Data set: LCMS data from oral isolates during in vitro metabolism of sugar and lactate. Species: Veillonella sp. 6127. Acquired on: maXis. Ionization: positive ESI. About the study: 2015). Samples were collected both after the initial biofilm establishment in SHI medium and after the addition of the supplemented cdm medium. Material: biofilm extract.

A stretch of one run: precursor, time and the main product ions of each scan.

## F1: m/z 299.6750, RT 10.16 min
{104.106, 54}, {111.116, 27}, {112.990, 63}, {118.920, 51}, {125.002, 34}, {128.070, 28}, {130.024, 29}, {135.116, 33}, {136.927, 35}, {145.954, 29},
{162.946, 92}, {163.018, 33}, {172.950, 36}, {178.940, 38}, {184.069, 68}, {185.082, 38}, {216.980, 29}, {239.243, 37}, {240.098, 49}, {241.010, 34},
{241.152, 34}, {252.856, 32}, {257.248, 53}, {282.163, 38}, {283.207, 53}, {285.227, 29}, {290.786, 31}, {291.169, 100}, {295.813, 36}, {299.672, 90}

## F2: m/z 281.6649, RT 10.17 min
{112.990, 37}, {118.918, 35}, {124.031, 22}, {131.003, 35}, {136.929, 45}, {137.989, 21}, {141.126, 20}, {144.941, 30}, {150.029, 20}, {151.025, 25},
{154.129, 23}, {154.940, 21}, {158.042, 27}, {162.947, 40}, {166.060, 22}, {167.039, 22}, {167.144, 25}, {181.963, 20}, {183.114, 21}, {184.072, 100},
{185.153, 21}, {191.183, 20}, {225.161, 20}, {234.988, 21}, {238.902, 20}, {239.958, 20}, {240.106, 19}, {241.106, 43}, {254.993, 20}, {273.153, 22}

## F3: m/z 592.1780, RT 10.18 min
{110.061, 22}, {134.999, 28}, {135.080, 28}, {136.932, 19}, {138.821, 18}, {192.957, 21}, {245.146, 35}, {250.104, 25}, {252.015, 25}, {256.164, 25},
{266.065, 24}, {275.094, 23}, {283.150, 23}, {286.951, 18}, {291.173, 27}, {291.231, 20}, {299.683, 24}, {300.176, 21}, {313.249, 19}, {324.228, 23},
{327.230, 28}, {359.236, 20}, {364.902, 20}, {372.118, 20}, {375.994, 22}, {433.804, 21}, {445.786, 25}, {447.287, 21}, {466.789, 27}, {519.499, 18},
{545.704, 26}, {550.728, 21}, {571.150, 30}, {585.171, 18}, {590.389, 22}, {592.170, 100}

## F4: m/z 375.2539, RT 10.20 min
{143.977, 7}, {150.937, 6}, {175.881, 6}, {176.962, 7}, {177.007, 7}, {189.037, 10}, {189.131, 6}, {191.930, 13}, {192.918, 7}, {193.931, 8},
{219.093, 6}, {223.049, 5}, {228.058, 7}, {238.905, 7}, {249.101, 8}, {291.003, 7}, {294.955, 6}, {299.191, 6}, {309.940, 8}, {310.841, 6},
{313.210, 6}, {320.205, 9}, {320.989, 8}, {326.338, 9}, {329.998, 10}, {332.943, 8}, {333.903, 8}, {336.891, 6}, {336.939, 7}, {338.219, 7},
{348.188, 10}, {355.962, 6}, {371.757, 6}, {373.238, 15}, {373.303, 9}, {375.250, 100}

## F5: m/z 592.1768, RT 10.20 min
{112.991, 46}, {171.086, 71}, {195.066, 60}, {262.107, 52}, {277.933, 70}, {280.221, 59}, {291.183, 86}, {291.237, 47}, {291.978, 43}, {313.217, 55},
{314.211, 51}, {332.138, 48}, {335.155, 52}, {340.125, 45}, {341.252, 49}, {344.868, 46}, {357.161, 51}, {365.130, 63}, {380.655, 72}, {381.253, 51},
{404.188, 59}, {410.870, 43}, {479.773, 45}, {490.354, 55}, {492.392, 46}, {506.285, 43}, {514.504, 45}, {548.241, 45}, {553.819, 51}, {554.175, 52},
{570.513, 70}, {571.188, 49}, {572.302, 100}, {573.388, 57}, {584.488, 57}, {590.424, 90}

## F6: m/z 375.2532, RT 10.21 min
{101.002, 4}, {159.043, 5}, {168.096, 5}, {174.895, 8}, {180.958, 8}, {204.956, 6}, {207.898, 5}, {229.907, 4}, {239.080, 4}, {239.933, 6},
{242.080, 4}, {242.942, 4}, {244.981, 5}, {256.881, 5}, {261.241, 5}, {282.862, 5}, {283.941, 5}, {295.916, 6}, {313.905, 5}, {314.204, 4},
{319.120, 6}, {328.189, 3}, {330.916, 4}, {331.927, 5}, {335.186, 8}, {335.373, 5}, {337.180, 5}, {338.665, 8}, {341.138, 6}, {353.195, 4},
{354.203, 6}, {357.135, 4}, {373.190, 4}, {373.382, 3}, {375.250, 100}

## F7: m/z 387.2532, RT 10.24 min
{137.130, 8}, {149.079, 10}, {222.099, 10}, {232.950, 7}, {242.942, 8}, {264.801, 9}, {269.150, 9}, {271.081, 6}, {283.901, 7}, {299.680, 9},
{301.153, 6}, {324.208, 6}, {324.328, 11}, {325.336, 10}, {326.197, 8}, {327.184, 10}, {327.231, 22}, {328.239, 9}, {329.188, 6}, {329.240, 9},
{338.127, 8}, {339.229, 8}, {340.877, 7}, {343.224, 7}, {343.897, 8}, {345.234, 12}, {345.271, 7}, {347.241, 7}, {352.023, 10}, {355.228, 13},
{355.996, 9}, {360.274, 9}, {363.068, 7}, {369.160, 8}, {383.183, 11}, {387.248, 100}

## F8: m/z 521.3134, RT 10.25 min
{104.110, 54}, {124.999, 31}, {160.984, 10}, {184.073, 100}, {203.105, 10}, {204.062, 10}, {206.935, 12}, {233.944, 9}, {265.125, 12}, {285.237, 8},
{299.349, 12}, {300.883, 10}, {306.958, 8}, {310.999, 9}, {330.963, 8}, {341.146, 13}, {341.307, 8}, {342.223, 9}, {343.218, 8}, {345.334, 8},
{353.193, 8}, {406.203, 11}, {409.145, 8}, {423.159, 13}, {424.117, 9}, {435.762, 8}, {450.234, 9}, {460.144, 9}, {470.568, 9}, {474.197, 9},
{476.301, 8}, {477.148, 9}, {483.315, 8}, {505.367, 10}, {506.360, 17}, {521.306, 21}

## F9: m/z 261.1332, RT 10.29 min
{97.990, 13}, {134.071, 15}, {134.092, 9}, {136.930, 40}, {137.016, 12}, {156.964, 8}, {174.987, 13}, {177.879, 7}, {180.939, 7}, {200.107, 14},
{200.144, 10}, {203.145, 23}, {214.930, 13}, {215.984, 12}, {217.188, 11}, {218.013, 11}, {231.016, 9}, {258.283, 18}, {261.130, 100}

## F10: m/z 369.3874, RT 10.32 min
{50.019, 12}, {95.083, 11}, {131.982, 16}, {143.998, 10}, {165.912, 12}, {214.991, 12}, {216.948, 11}, {228.163, 13}, {278.126, 10}, {291.122, 11},
{301.166, 11}, {313.942, 12}, {320.682, 11}, {320.871, 14}, {324.326, 46}, {325.324, 16}, {326.101, 11}, {326.206, 18}, {327.226, 100}, {328.008, 13},
{328.235, 42}, {328.993, 11}, {329.249, 11}, {331.220, 10}, {343.052, 11}, {351.019, 17}, {353.335, 10}, {355.946, 12}, {360.263, 12}, {367.217, 13}

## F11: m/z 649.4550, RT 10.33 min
{126.096, 37}, {135.006, 51}, {184.079, 54}, {210.131, 55}, {265.196, 48}, {267.945, 40}, {269.220, 57}, {278.232, 37}, {315.896, 63}, {326.011, 51},
{327.223, 44}, {327.251, 58}, {328.231, 77}, {329.260, 39}, {341.212, 55}, {342.249, 46}, {343.218, 97}, {344.225, 40}, {345.242, 100}, {345.349, 50},
{347.249, 48}, {349.214, 38}, {363.200, 45}, {375.176, 47}, {385.117, 39}, {393.979, 47}, {450.956, 43}, {472.119, 38}, {504.817, 37}, {545.602, 38},
{571.459, 54}, {578.613, 39}, {589.342, 54}, {594.446, 37}, {607.403, 38}, {647.442, 51}

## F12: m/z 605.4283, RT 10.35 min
{132.965, 53}, {143.073, 39}, {168.979, 38}, {247.001, 40}, {247.054, 31}, {290.860, 40}, {294.333, 42}, {301.140, 43}, {301.220, 73}, {305.259, 38},
{322.385, 40}, {327.226, 100}, {327.320, 46}, {328.228, 86}, {331.793, 31}, {343.218, 40}, {353.193, 36}, {375.431, 63}, {393.825, 44}, {417.020, 40},
{418.826, 40}, {456.799, 33}, {481.837, 46}, {491.483, 49}, {509.128, 41}, {523.148, 46}, {529.274, 37}, {538.360, 53}, {540.773, 37}, {558.818, 34},
{564.582, 33}, {564.738, 52}, {587.474, 36}, {602.318, 35}, {602.826, 38}, {603.441, 36}

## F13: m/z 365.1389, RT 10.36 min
{102.945, 13}, {137.134, 9}, {179.971, 10}, {179.995, 13}, {195.033, 12}, {207.095, 12}, {215.181, 10}, {217.200, 8}, {230.919, 12}, {257.133, 11},
{266.949, 8}, {287.132, 7}, {297.170, 8}, {305.186, 13}, {305.259, 13}, {309.295, 8}, {313.672, 14}, {320.896, 11}, {323.196, 8}, {325.214, 14},
{326.212, 8}, {327.231, 100}, {333.219, 8}, {333.921, 9}, {341.201, 10}, {342.209, 8}, {344.174, 20}, {344.728, 8}, {345.241, 8}, {350.822, 8},
{354.136, 18}, {357.225, 13}, {359.248, 8}, {363.206, 13}, {363.249, 13}, {365.135, 83}

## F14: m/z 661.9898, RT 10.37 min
{207.985, 6}, {269.112, 7}, {285.179, 7}, {287.885, 6}, {301.142, 7}, {327.225, 15}, {328.233, 17}, {329.237, 7}, {342.207, 7}, {342.861, 8},
{358.155, 7}, {358.271, 6}, {359.208, 7}, {361.227, 6}, {386.177, 10}, {408.939, 7}, {454.170, 7}, {462.803, 6}, {466.333, 6}, {486.944, 6},
{503.146, 9}, {514.607, 12}, {523.840, 6}, {534.755, 8}, {534.787, 6}, {557.337, 7}, {569.762, 7}, {585.460, 6}, {593.136, 8}, {615.034, 8},
{619.088, 7}, {642.217, 8}, {643.362, 6}, {649.175, 7}, {659.983, 100}, {660.450, 9}

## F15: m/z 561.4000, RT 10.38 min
{179.145, 11}, {182.995, 8}, {186.083, 9}, {230.122, 9}, {247.210, 8}, {268.193, 8}, {279.235, 9}, {288.909, 8}, {326.932, 9}, {327.230, 6},
{337.198, 5}, {347.093, 10}, {349.258, 5}, {377.899, 8}, {404.148, 6}, {412.440, 10}, {453.161, 7}, {476.857, 11}, {479.111, 7}, {482.156, 6},
{485.036, 5}, {496.281, 10}, {510.170, 10}, {519.023, 6}, {519.077, 7}, {537.137, 8}, {539.317, 7}, {540.112, 6}, {546.960, 9}, {559.138, 8},
{559.288, 7}, {561.393, 100}

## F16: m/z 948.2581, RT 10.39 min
{135.004, 12}, {167.016, 11}, {176.065, 8}, {226.954, 8}, {282.193, 8}, {288.047, 8}, {325.187, 12}, {325.212, 30}, {326.214, 9}, {327.231, 100},
{327.284, 8}, {328.233, 19}, {329.240, 11}, {330.236, 7}, {479.477, 10}, {576.857, 11}, {587.296, 9}, {599.824, 7}, {639.084, 8}, {641.657, 10},
{644.011, 69}, {645.014, 8}, {647.777, 9}, {705.173, 9}, {711.773, 9}, {740.820, 9}, {765.815, 8}, {799.795, 7}, {808.854, 8}, {811.341, 9},
{846.995, 8}, {884.244, 8}, {887.010, 10}, {903.116, 7}, {908.806, 9}, {920.187, 8}

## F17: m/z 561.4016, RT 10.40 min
{140.090, 10}, {155.082, 10}, {193.131, 9}, {231.086, 9}, {269.132, 11}, {277.088, 11}, {278.893, 14}, {282.002, 10}, {286.317, 13}, {297.187, 10},
{309.176, 14}, {316.240, 12}, {325.221, 11}, {348.024, 11}, {381.868, 10}, {400.970, 10}, {407.207, 10}, {410.922, 11}, {425.147, 12}, {425.955, 11},
{426.925, 10}, {431.824, 11}, {433.174, 13}, {433.410, 12}, {434.683, 11}, {452.449, 11}, {485.010, 9}, {486.475, 15}, {490.795, 15}, {522.702, 15},
{523.307, 10}, {527.088, 12}, {527.733, 10}, {558.160, 12}, {559.114, 10}, {561.395, 100}

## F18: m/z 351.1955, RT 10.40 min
{121.026, 7}, {127.989, 10}, {179.145, 9}, {180.936, 10}, {244.944, 9}, {248.875, 11}, {282.143, 12}, {282.952, 10}, {286.893, 10}, {288.145, 13},
{295.296, 9}, {309.946, 11}, {311.065, 11}, {312.907, 8}, {313.288, 10}, {319.988, 10}, {329.228, 11}, {331.300, 11}, {332.101, 10}, {337.710, 8},
{343.130, 9}, {349.190, 10}, {349.268, 23}, {349.332, 11}, {351.192, 100}

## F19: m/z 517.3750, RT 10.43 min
{133.103, 5}, {143.016, 5}, {155.013, 5}, {169.101, 5}, {173.076, 6}, {175.019, 6}, {184.069, 6}, {226.951, 7}, {238.902, 6}, {339.207, 5},
{369.080, 6}, {369.264, 5}, {383.175, 8}, {415.185, 5}, {424.285, 6}, {428.255, 8}, {429.829, 6}, {435.151, 6}, {443.306, 5}, {456.214, 5},
{469.976, 5}, {472.162, 5}, {472.763, 9}, {473.265, 5}, {474.214, 6}, {474.925, 6}, {479.194, 6}, {479.330, 5}, {480.336, 6}, {485.224, 8},
{485.751, 9}, {497.377, 7}, {504.294, 6}, {504.455, 9}, {514.395, 7}, {517.373, 100}

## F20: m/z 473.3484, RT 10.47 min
{171.060, 11}, {173.079, 19}, {202.054, 7}, {247.113, 8}, {273.084, 5}, {279.907, 9}, {292.877, 8}, {299.204, 8}, {301.913, 11}, {311.290, 9},
{313.105, 7}, {322.949, 6}, {325.142, 8}, {325.379, 8}, {327.227, 5}, {328.217, 10}, {329.708, 6}, {341.248, 6}, {354.833, 6}, {380.103, 6},
{407.873, 6}, {409.185, 6}, {413.192, 8}, {425.175, 7}, {426.284, 8}, {427.896, 7}, {428.773, 6}, {433.223, 8}, {435.251, 9}, {437.142, 6},
{437.317, 7}, {451.201, 7}, {454.882, 5}, {471.306, 6}, {471.371, 11}, {473.344, 100}

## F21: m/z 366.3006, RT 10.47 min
{105.068, 4}, {145.099, 6}, {151.032, 5}, {199.117, 6}, {216.933, 5}, {225.164, 8}, {244.844, 9}, {248.912, 7}, {289.874, 5}, {291.217, 7},
{295.892, 7}, {305.252, 6}, {307.207, 13}, {310.339, 8}, {323.193, 5}, {324.183, 7}, {324.322, 20}, {324.869, 5}, {325.210, 7}, {326.219, 6},
{327.227, 100}, {328.231, 28}, {330.102, 4}, {330.898, 4}, {342.732, 5}, {343.189, 6}, {343.225, 5}, {344.229, 6}, {345.234, 4}, {348.191, 4},
{353.043, 7}, {357.146, 6}, {366.298, 35}

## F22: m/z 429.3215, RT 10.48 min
{129.985, 8}, {142.933, 7}, {153.002, 9}, {226.947, 7}, {268.923, 4}, {301.211, 5}, {311.298, 7}, {312.285, 6}, {330.146, 4}, {335.180, 8},
{337.118, 7}, {337.209, 8}, {348.131, 4}, {352.165, 5}, {360.255, 4}, {361.272, 8}, {363.208, 6}, {365.251, 5}, {369.168, 8}, {373.075, 6},
{380.216, 5}, {381.229, 3}, {382.961, 8}, {385.180, 6}, {385.465, 6}, {387.170, 6}, {389.193, 7}, {390.211, 4}, {394.425, 5}, {407.204, 10},
{413.281, 4}, {422.651, 3}, {425.044, 4}, {427.179, 5}, {427.316, 5}, {429.316, 100}

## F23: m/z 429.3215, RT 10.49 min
{122.037, 6}, {123.119, 3}, {130.155, 3}, {158.905, 3}, {161.140, 6}, {233.044, 4}, {245.190, 4}, {252.188, 4}, {277.081, 5}, {305.113, 5},
{311.297, 27}, {312.304, 7}, {322.824, 4}, {327.223, 7}, {343.196, 3}, {355.208, 4}, {362.923, 4}, {371.189, 3}, {375.053, 3}, {375.176, 4},
{377.984, 4}, {379.224, 4}, {383.253, 5}, {386.180, 4}, {387.229, 4}, {388.880, 3}, {389.188, 4}, {407.219, 10}, {407.283, 3}, {408.221, 4},
{408.980, 4}, {417.768, 5}, {425.216, 4}, {427.147, 5}, {427.362, 4}, {429.319, 100}

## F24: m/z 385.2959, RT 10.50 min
{105.070, 9}, {112.978, 12}, {124.077, 12}, {148.085, 10}, {195.100, 12}, {215.099, 10}, {222.897, 10}, {226.181, 10}, {229.925, 10}, {276.952, 9},
{292.305, 16}, {297.170, 8}, {308.124, 12}, {309.341, 10}, {314.670, 9}, {315.228, 8}, {317.146, 9}, {320.216, 11}, {320.925, 11}, {321.224, 10},
{324.195, 9}, {325.171, 13}, {325.213, 19}, {325.332, 9}, {327.229, 100}, {328.230, 16}, {333.862, 9}, {335.935, 11}, {337.030, 11}, {343.222, 11},
{345.240, 20}, {361.019, 13}, {361.227, 9}, {379.227, 11}, {383.261, 18}, {385.293, 96}

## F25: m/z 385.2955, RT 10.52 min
{131.081, 5}, {136.923, 4}, {183.012, 6}, {187.070, 4}, {192.101, 5}, {205.090, 4}, {227.014, 5}, {228.904, 4}, {235.197, 5}, {243.939, 4},
{250.929, 6}, {266.082, 4}, {273.133, 8}, {275.896, 7}, {285.163, 5}, {295.054, 5}, {295.190, 4}, {298.940, 5}, {300.914, 4}, {318.939, 4},
{320.013, 7}, {323.204, 5}, {324.210, 4}, {325.210, 5}, {326.205, 4}, {327.230, 13}, {328.233, 7}, {339.229, 6}, {345.230, 6}, {351.031, 6},
{361.030, 6}, {361.223, 4}, {366.332, 4}, {376.365, 6}, {383.186, 4}, {385.292, 100}

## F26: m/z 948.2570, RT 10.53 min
{295.885, 6}, {323.195, 6}, {324.246, 6}, {325.213, 23}, {325.271, 5}, {325.731, 6}, {325.770, 6}, {326.219, 5}, {327.230, 100}, {328.235, 28},
{329.235, 7}, {335.075, 6}, {346.248, 9}, {355.966, 5}, {366.245, 5}, {437.159, 6}, {462.940, 11}, {491.271, 7}, {509.294, 7}, {514.783, 8},
{595.951, 8}, {611.855, 7}, {644.009, 30}, {645.008, 11}, {677.737, 6}, {704.618, 6}, {710.181, 6}, {779.401, 6}, {786.049, 7}, {808.073, 7},
{850.324, 5}, {874.601, 5}, {894.482, 6}, {902.052, 6}, {906.312, 7}, {945.454, 5}

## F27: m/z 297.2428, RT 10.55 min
{113.096, 8}, {137.130, 8}, {143.088, 13}, {153.138, 10}, {154.926, 7}, {172.955, 11}, {177.905, 12}, {179.147, 5}, {194.924, 10}, {199.075, 9},
{205.161, 14}, {206.912, 11}, {210.059, 7}, {214.927, 17}, {219.915, 7}, {232.932, 6}, {239.243, 10}, {247.123, 6}, {247.937, 8}, {251.128, 5},
{253.191, 6}, {253.267, 11}, {257.012, 5}, {257.242, 8}, {258.245, 7}, {258.267, 6}, {263.232, 6}, {266.946, 9}, {275.259, 9}, {277.131, 8},
{281.241, 10}, {295.228, 14}, {297.240, 100}

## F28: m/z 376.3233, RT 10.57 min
{164.033, 42}, {175.815, 41}, {213.063, 34}, {222.185, 61}, {233.969, 53}, {253.153, 60}, {266.897, 76}, {274.015, 67}, {289.095, 61}, {293.193, 51},
{303.180, 52}, {307.087, 62}, {311.206, 51}, {312.907, 40}, {313.201, 67}, {317.171, 48}, {323.225, 35}, {328.077, 69}, {330.858, 52}, {332.141, 34},
{334.084, 66}, {335.333, 62}, {335.938, 31}, {336.672, 53}, {339.215, 100}, {355.981, 51}, {358.328, 40}, {368.071, 48}, {370.262, 33}, {373.101, 52},
{373.221, 65}, {374.302, 39}

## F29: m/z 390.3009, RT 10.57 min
{135.004, 9}, {149.024, 12}, {160.984, 9}, {172.989, 8}, {206.872, 9}, {208.987, 8}, {217.123, 9}, {267.955, 13}, {271.927, 8}, {281.134, 10},
{290.932, 8}, {307.380, 12}, {308.236, 15}, {313.214, 8}, {328.131, 10}, {328.239, 10}, {337.366, 11}, {338.962, 14}, {342.864, 10}, {345.182, 8},
{349.014, 11}, {350.166, 10}, {351.871, 8}, {352.169, 7}, {353.803, 9}, {358.720, 10}, {360.008, 14}, {361.173, 9}, {370.032, 9}, {371.278, 9},
{390.297, 100}

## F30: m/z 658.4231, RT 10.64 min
{243.945, 15}, {257.213, 21}, {327.232, 22}, {331.220, 17}, {339.152, 23}, {357.237, 22}, {358.196, 24}, {376.316, 18}, {390.911, 24}, {410.926, 18},
{424.897, 22}, {449.229, 18}, {453.847, 20}, {498.327, 19}, {519.453, 18}, {521.447, 15}, {546.127, 18}, {553.889, 16}, {559.853, 16}, {585.113, 23},
{587.083, 21}, {591.296, 22}, {594.771, 22}, {599.264, 16}, {600.243, 18}, {613.746, 16}, {613.811, 25}, {614.975, 21}, {624.159, 16}, {626.926, 17},
{639.109, 19}, {654.427, 22}, {655.311, 18}, {656.339, 24}, {656.427, 27}, {658.419, 100}

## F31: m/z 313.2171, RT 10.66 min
{140.892, 44}, {149.060, 100}, {158.887, 35}, {175.087, 40}, {186.882, 36}, {196.919, 50}, {214.915, 51}, {220.831, 46}, {221.231, 42}, {227.103, 49},
{229.075, 40}, {230.064, 27}, {249.865, 31}, {250.948, 48}, {252.040, 27}, {255.149, 25}, {264.943, 36}, {265.932, 39}, {286.744, 44}, {295.194, 30},
{297.195, 30}, {303.180, 20}, {306.934, 38}, {311.198, 40}, {311.262, 40}

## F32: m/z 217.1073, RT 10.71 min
{101.948, 8}, {146.999, 6}, {158.008, 8}, {158.070, 6}, {161.060, 7}, {169.160, 6}, {194.084, 9}, {217.105, 100}

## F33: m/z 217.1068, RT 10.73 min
{153.937, 7}, {157.890, 3}, {174.998, 8}, {176.938, 9}, {191.060, 10}, {192.115, 8}, {206.927, 10}, {217.105, 100}

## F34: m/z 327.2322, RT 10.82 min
{101.098, 6}, {177.163, 10}, {185.129, 7}, {186.116, 6}, {203.043, 3}, {205.107, 8}, {227.169, 5}, {244.906, 6}, {267.274, 9}, {268.264, 6},
{269.119, 7}, {271.250, 6}, {285.276, 13}, {286.266, 5}, {286.308, 7}, {287.314, 8}, {296.079, 7}, {300.169, 7}, {307.269, 5}, {308.190, 5},
{314.829, 6}, {325.213, 22}, {325.273, 6}, {325.361, 6}, {327.227, 100}

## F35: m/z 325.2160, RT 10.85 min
{145.099, 62}, {147.120, 75}, {153.103, 60}, {195.069, 53}, {196.955, 100}, {206.929, 44}, {213.971, 78}, {217.185, 70}, {222.945, 86}, {235.173, 49},
{243.892, 61}, {252.941, 52}, {255.089, 47}, {255.130, 47}, {262.897, 51}, {265.916, 35}, {273.248, 49}, {282.123, 82}, {284.296, 70}, {285.289, 64},
{286.311, 88}, {291.278, 56}, {298.998, 66}, {306.251, 52}, {307.185, 71}, {323.194, 51}, {323.246, 66}

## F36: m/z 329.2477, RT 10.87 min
{95.042, 3}, {96.048, 6}, {136.121, 4}, {137.009, 5}, {143.088, 8}, {153.927, 5}, {154.995, 6}, {162.975, 5}, {187.075, 6}, {195.868, 6},
{197.101, 9}, {207.121, 5}, {226.876, 5}, {243.165, 6}, {249.057, 6}, {250.942, 7}, {259.087, 4}, {265.910, 4}, {269.237, 5}, {271.257, 7},
{273.890, 4}, {285.280, 4}, {286.311, 16}, {287.318, 4}, {289.210, 4}, {289.254, 6}, {294.210, 5}, {309.117, 6}, {313.203, 4}, {313.291, 4},
{314.123, 5}, {321.913, 4}, {327.230, 62}, {327.342, 6}, {329.243, 100}

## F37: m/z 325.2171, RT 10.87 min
{95.091, 45}, {140.921, 33}, {186.067, 41}, {221.965, 24}, {232.155, 40}, {233.087, 27}, {233.190, 36}, {235.136, 25}, {236.992, 17}, {251.077, 30},
{259.112, 33}, {260.884, 21}, {267.271, 21}, {284.206, 31}, {285.276, 24}, {286.313, 34}, {291.268, 21}, {301.056, 14}, {323.164, 34}, {323.200, 24},
{325.214, 100}

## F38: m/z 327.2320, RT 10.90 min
{98.988, 10}, {120.060, 9}, {156.899, 13}, {178.081, 10}, {191.147, 4}, {198.985, 11}, {200.121, 9}, {207.207, 9}, {229.132, 9}, {230.983, 11},
{269.233, 7}, {273.258, 10}, {283.147, 11}, {284.964, 8}, {285.274, 6}, {286.299, 13}, {298.898, 5}, {303.290, 9}, {310.322, 5}, {324.023, 8},
{325.217, 18}, {325.275, 11}, {327.229, 100}

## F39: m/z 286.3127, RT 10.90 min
{94.076, 6}, {117.093, 6}, {124.894, 5}, {133.112, 7}, {145.102, 8}, {147.115, 9}, {150.128, 8}, {157.101, 6}, {161.138, 9}, {165.126, 7},
{169.119, 7}, {173.136, 7}, {175.148, 6}, {193.920, 7}, {199.143, 8}, {206.990, 5}, {209.992, 5}, {213.174, 6}, {215.184, 7}, {226.906, 7},
{227.184, 4}, {232.938, 9}, {233.175, 9}, {238.895, 5}, {242.102, 6}, {243.218, 7}, {256.196, 5}, {257.149, 6}, {262.123, 6}, {262.929, 9},
{269.227, 7}, {270.231, 6}, {280.944, 4}, {284.249, 6}, {284.335, 11}, {286.309, 100}

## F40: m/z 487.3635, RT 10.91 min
{107.962, 8}, {222.900, 9}, {240.927, 12}, {249.182, 9}, {257.184, 7}, {268.946, 11}, {268.975, 10}, {273.229, 14}, {277.065, 7}, {277.098, 11},
{285.186, 9}, {287.233, 6}, {329.239, 7}, {346.126, 11}, {358.784, 11}, {376.905, 8}, {393.300, 11}, {397.320, 9}, {398.860, 6}, {403.688, 10},
{414.152, 11}, {417.768, 9}, {427.016, 9}, {429.219, 6}, {430.973, 11}, {433.928, 9}, {440.206, 12}, {440.883, 8}, {463.853, 8}, {464.350, 7},
{466.165, 11}, {473.161, 12}, {478.566, 9}, {485.277, 7}, {485.322, 6}, {487.358, 100}
